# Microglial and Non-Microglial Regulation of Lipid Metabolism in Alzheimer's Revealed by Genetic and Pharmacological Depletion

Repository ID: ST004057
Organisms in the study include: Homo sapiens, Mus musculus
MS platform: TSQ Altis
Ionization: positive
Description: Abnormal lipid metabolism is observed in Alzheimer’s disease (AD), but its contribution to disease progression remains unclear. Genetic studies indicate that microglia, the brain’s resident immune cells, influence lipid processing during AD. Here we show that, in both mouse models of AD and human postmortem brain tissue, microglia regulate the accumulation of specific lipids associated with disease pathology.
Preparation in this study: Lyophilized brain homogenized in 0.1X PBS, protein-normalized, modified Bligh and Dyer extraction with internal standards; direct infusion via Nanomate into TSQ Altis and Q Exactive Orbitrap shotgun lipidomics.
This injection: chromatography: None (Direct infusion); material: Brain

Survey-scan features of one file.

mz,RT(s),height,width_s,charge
983.6,364,2.1e5,8,-
690.0,364,1.8e5,18,-
996.1,364,1.7e5,6,-
968.1,364,1.6e5,8,-
688.5,364,3.1e5,44,-
933.1,364,2.6e5,18,-
625.9,364,2.5e5,30,-
906.0,364,2.0e5,21,-
624.2,364,2.0e5,18,-
677.1,364,1.9e5,6,-
961.2,365,3.6e5,6,-
960.6,365,3.4e5,66,-
978.6,365,2.4e5,16,-
857.8,365,2.3e5,7,-
620.0,365,2.2e5,17,-
936.8,365,1.9e5,5,-
716.5,366,2.8e5,30,-
617.4,366,2.6e5,29,-
990.3,366,2.3e5,6,-
903.1,366,2.3e5,17,-
941.1,366,1.5e5,7,-
845.9,367,2.9e5,7,-
948.4,367,2.8e5,7,-
685.9,367,2.8e5,8,-
660.7,367,2.5e5,10,-
728.0,367,2.3e5,41,-
894.1,367,2.3e5,6,-
976.2,367,2.3e5,13,-
881.3,367,2.2e5,5,-
924.7,367,2.0e5,19,-
863.0,367,1.8e5,11,-
721.4,368,3.2e5,87,-
949.6,368,3.2e5,73,-
954.3,368,2.6e5,6,-
677.4,368,2.4e5,26,-
962.0,368,2.3e5,6,1
923.8,368,1.3e5,5,-
901.5,368,3.6e5,44,-
684.9,368,3.1e5,14,-
642.3,368,2.8e5,9,-
